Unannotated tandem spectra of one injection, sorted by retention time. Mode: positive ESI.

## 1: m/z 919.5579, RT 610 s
311.2943/18%
475.2124/27%
476.2199/18%
519.2443/17%
535.2340/42%
536.2390/16%
547.2340/50%
548.2408/28%
549.2511/59%
550.2566/19%
565.2461/17%
575.2287/16%
579.2621/25%
581.2394/24%
607.2551/67%
608.2622/100%
609.2667/27%
641.2604/16%

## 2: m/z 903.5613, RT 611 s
459.2192/54%
460.2248/32%
491.2006/29%
503.2505/37%
519.2409/100%
520.2454/43%
531.2402/72%
532.2469/27%
533.2596/60%
537.2522/56%
547.2349/47%
565.2447/81%
566.2491/35%
591.2633/35%
592.2686/82%
593.2546/33%
597.2722/44%
625.2657/37%

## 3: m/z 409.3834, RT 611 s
69.0705/21%
81.0705/46%
95.0860/100%
107.0859/25%
109.1016/84%
121.1015/30%
123.1171/42%
135.1171/26%
137.1327/47%
147.1169/16%
149.1327/34%
161.1325/17%
163.1483/14%
191.1798/17%
203.1797/21%
205.1952/15%
217.1957/15%
231.2106/15%

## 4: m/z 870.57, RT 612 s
459.2182/16%
460.2246/7%
461.2331/3%
491.2467/2%
492.2527/4%
505.2194/2%
519.2393/8%
520.2446/3%
531.2401/5%
532.2463/4%
533.2554/100%
534.2581/3%
560.2414/2%
565.2838/2%
577.2453/3%
591.2599/2%
592.2686/35%
593.2764/94%

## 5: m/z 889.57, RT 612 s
476.2143/30%
503.2443/51%
504.2482/82%
516.2477/34%
522.2636/38%
531.2396/51%
532.2427/91%
533.2460/33%
549.2483/65%
550.2532/100%
551.2585/47%
559.2346/29%
560.2374/59%
591.2608/28%
592.2640/59%
609.2700/47%
610.2742/79%
611.2773/32%

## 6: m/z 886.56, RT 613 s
475.2118/29%
477.2247/13%
485.2336/17%
503.2448/80%
515.2446/30%
521.2601/35%
531.2393/90%
535.2321/12%
547.2340/23%
548.2408/27%
549.2497/100%
550.2565/22%
559.2340/54%
563.2662/12%
577.2446/14%
591.2601/61%
608.2623/20%
609.2705/81%

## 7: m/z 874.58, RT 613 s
459.2177/5%
460.2215/14%
461.2259/15%
462.2329/7%
463.2373/3%
493.2542/4%
520.2407/5%
521.2453/5%
533.2547/32%
534.2579/86%
535.2609/85%
536.2640/19%
579.2499/3%
592.2673/6%
593.2734/38%
594.2779/100%
595.2817/98%
596.2847/25%

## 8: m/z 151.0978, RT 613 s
56.0502/4%
67.0298/14%
68.0331/7%
68.0501/11%
69.0454/11%
82.0657/6%
83.0610/9%
84.0562/8%
95.0607/5%
97.0765/6%
109.0767/15%
110.0717/53%
111.0796/80%
122.0717/6%
124.0872/17%
134.0714/11%
135.0920/7%
151.0979/100%

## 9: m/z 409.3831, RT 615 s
69.0705/22%
81.0704/54%
95.0860/100%
107.0859/24%
109.1015/53%
111.1171/14%
121.1014/35%
123.1171/37%
133.1012/11%
135.1170/24%
137.1326/69%
147.1168/15%
149.1325/29%
161.1325/13%
163.1481/14%
177.1640/13%
231.2107/27%
271.2419/17%

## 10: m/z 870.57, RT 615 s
459.2180/16%
460.2243/7%
461.2327/3%
491.2443/2%
492.2523/4%
505.2193/3%
519.2388/9%
520.2452/3%
531.2397/7%
532.2456/5%
533.2551/100%
534.2580/3%
560.2413/3%
565.2827/2%
577.2452/3%
591.2603/3%
592.2682/36%
593.2761/96%

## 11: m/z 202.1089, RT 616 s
68.0501/2%
79.0296/5%
93.0452/6%
95.0608/3%
95.0859/3%
119.0606/3%
120.0558/16%
121.0642/4%
133.1014/3%
134.0713/6%
145.1010/3%
147.1171/2%
159.1172/3%
161.0822/100%
162.0883/7%
175.0976/5%
179.0927/6%
202.1087/21%

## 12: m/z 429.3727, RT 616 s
57.0706/17%
69.0705/5%
71.0862/14%
81.0704/6%
85.1016/8%
95.0860/5%
109.1014/4%
149.0960/10%
163.1117/16%
164.0833/10%
165.0910/100%
166.0946/5%
175.1116/5%
177.0911/13%
191.1065/11%
205.1224/14%
219.1381/5%
311.2941/7%

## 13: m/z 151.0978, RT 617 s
56.0502/4%
67.0298/9%
68.0501/9%
69.0453/11%
82.0657/6%
83.0609/9%
84.0562/7%
95.0608/5%
97.0765/4%
109.0766/14%
110.0717/50%
111.0795/74%
112.0827/4%
122.0714/6%
124.0871/17%
134.0714/11%
135.0919/7%
151.0978/100%

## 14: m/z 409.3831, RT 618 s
69.0705/21%
81.0704/57%
95.0859/100%
107.0858/21%
109.1014/53%
111.1171/16%
121.1013/36%
123.1169/35%
133.1011/13%
135.1168/25%
137.1324/74%
147.1167/12%
149.1324/29%
161.1324/16%
163.1481/13%
175.1482/12%
231.2105/33%
271.2418/19%

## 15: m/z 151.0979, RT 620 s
67.0297/15%
68.0331/8%
68.0501/10%
69.0453/10%
82.0656/6%
83.0609/10%
84.0561/6%
94.0657/4%
95.0609/5%
97.0762/5%
109.0765/16%
110.0716/47%
111.0795/77%
122.0715/5%
124.0870/17%
134.0712/11%
135.0918/7%
151.0977/100%

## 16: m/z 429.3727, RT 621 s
57.0706/15%
71.0861/12%
81.0703/6%
83.0860/4%
85.1016/5%
95.0860/5%
109.1014/5%
149.0960/9%
163.1118/14%
164.0833/11%
165.0910/100%
166.0937/5%
175.1114/6%
177.0910/12%
191.1067/11%
205.1223/13%
219.1379/6%
311.2937/13%

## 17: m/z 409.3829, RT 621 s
69.0705/20%
81.0704/51%
95.0859/100%
107.0859/24%
109.1015/53%
111.1172/15%
121.1014/32%
123.1170/32%
133.1015/13%
135.1168/25%
137.1325/65%
147.1168/14%
149.1325/32%
161.1326/14%
163.1480/12%
177.1636/13%
231.2107/29%
271.2420/18%

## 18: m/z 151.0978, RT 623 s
56.0502/4%
67.0297/11%
68.0331/5%
68.0501/11%
69.0453/11%
82.0656/5%
83.0609/9%
84.0561/8%
95.0608/5%
97.0766/5%
109.0765/17%
110.0716/48%
111.0794/75%
122.0714/6%
124.0870/18%
134.0713/12%
135.0918/6%
151.0977/100%

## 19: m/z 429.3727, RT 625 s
57.0706/17%
69.0704/4%
71.0861/14%
81.0704/8%
85.1016/8%
95.0858/10%
109.1014/4%
149.0961/10%
163.1115/14%
164.0829/12%
165.0909/100%
166.0942/6%
175.1117/5%
177.0910/11%
191.1065/14%
205.1221/12%
219.1377/5%
311.2936/12%

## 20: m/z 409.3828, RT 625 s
69.0705/19%
81.0704/51%
95.0859/100%
107.0858/21%
109.1015/48%
111.1173/13%
121.1013/33%
123.1169/30%
133.1013/12%
135.1168/24%
137.1325/57%
147.1167/12%
149.1324/30%
161.1323/15%
163.1478/11%
177.1636/12%
231.2107/21%
271.2420/15%

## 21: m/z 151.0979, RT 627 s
56.0503/4%
67.0297/14%
68.0331/8%
68.0501/11%
69.0453/14%
82.0657/6%
83.0608/9%
84.0561/9%
95.0607/5%
97.0765/6%
109.0764/17%
110.0716/54%
111.0795/75%
122.0713/5%
124.0871/16%
134.0713/12%
135.0919/6%
151.0977/100%

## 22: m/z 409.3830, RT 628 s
69.0705/23%
81.0704/61%
95.0859/100%
107.0859/27%
109.1015/60%
111.1168/14%
121.1012/36%
123.1171/37%
133.1013/17%
135.1168/30%
137.1325/74%
147.1168/17%
149.1325/35%
163.1484/14%
175.1483/15%
231.2105/31%
259.2415/14%
271.2411/16%

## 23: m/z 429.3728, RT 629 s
57.0706/17%
69.0705/4%
71.0861/14%
81.0705/5%
85.1017/7%
95.0860/8%
109.1014/5%
149.0963/9%
163.1117/15%
164.0831/13%
165.0910/100%
166.0940/7%
175.1118/5%
177.0910/12%
191.1066/12%
205.1226/13%
219.0995/5%
311.2936/8%

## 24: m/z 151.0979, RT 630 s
64.0148/5%
67.0297/13%
68.0331/6%
68.0501/11%
69.0453/15%
82.0656/6%
83.0609/10%
84.0561/8%
95.0609/5%
97.0764/6%
109.0765/17%
110.0716/52%
111.0795/76%
122.0716/6%
124.0871/19%
134.0713/13%
135.0918/7%
151.0977/100%

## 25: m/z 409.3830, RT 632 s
69.0704/15%
81.0704/48%
83.0860/12%
95.0859/100%
107.0857/20%
109.1015/47%
111.1170/14%
121.1015/29%
123.1169/33%
135.1169/21%
137.1325/59%
147.1163/16%
149.1326/26%
161.1323/18%
163.1481/11%
175.1484/12%
231.2108/19%
271.2417/15%

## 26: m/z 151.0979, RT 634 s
64.0175/6%
67.0297/14%
68.0330/8%
68.0501/11%
69.0453/13%
82.0657/6%
83.0609/9%
84.0561/8%
95.0608/5%
97.0764/6%
109.0765/17%
110.0716/50%
111.0795/75%
122.0714/6%
124.0871/17%
134.0713/12%
135.0920/6%
151.0977/100%

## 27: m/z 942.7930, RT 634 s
67.0549/30%
69.0706/27%
79.0547/26%
81.0704/100%
85.0766/36%
91.0546/26%
93.0704/69%
95.0859/64%
105.0702/54%
107.0858/57%
109.1015/46%
119.0858/46%
121.1014/53%
133.1012/30%
145.1012/20%
147.1169/25%
159.1171/25%
161.1324/21%

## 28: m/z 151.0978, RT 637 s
64.0177/6%
67.0297/11%
68.0330/5%
68.0501/10%
69.0453/12%
82.0656/7%
83.0609/9%
84.0561/8%
95.0608/5%
97.0764/6%
109.0765/17%
110.0716/54%
111.0794/74%
122.0715/5%
124.0870/17%
134.0712/12%
135.0919/6%
151.0977/100%

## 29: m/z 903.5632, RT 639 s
459.2168/27%
460.2253/100%
461.2305/37%
473.2342/18%
492.2524/67%
493.2555/17%
505.2208/29%
519.2390/55%
520.2438/34%
533.2540/22%
547.2733/22%
591.2592/17%
592.2662/13%
593.2757/16%
606.2833/14%
635.2861/18%
825.5316/41%
826.5353/19%

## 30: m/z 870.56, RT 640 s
459.2173/19%
460.2237/8%
461.2316/3%
491.2446/2%
492.2516/4%
505.2191/3%
519.2386/10%
520.2445/3%
531.2394/8%
532.2449/6%
533.2546/100%
534.2576/4%
560.2407/3%
565.2809/2%
577.2442/3%
591.2596/4%
592.2675/35%
593.2755/60%

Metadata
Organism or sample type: Euphorbiaceae
MS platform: Q-Exactive Plus
Preparation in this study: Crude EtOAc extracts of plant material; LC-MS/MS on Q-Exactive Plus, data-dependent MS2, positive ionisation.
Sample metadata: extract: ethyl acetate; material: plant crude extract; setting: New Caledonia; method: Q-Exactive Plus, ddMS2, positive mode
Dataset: New Caledonian Euphorbiaceae part2
Accession: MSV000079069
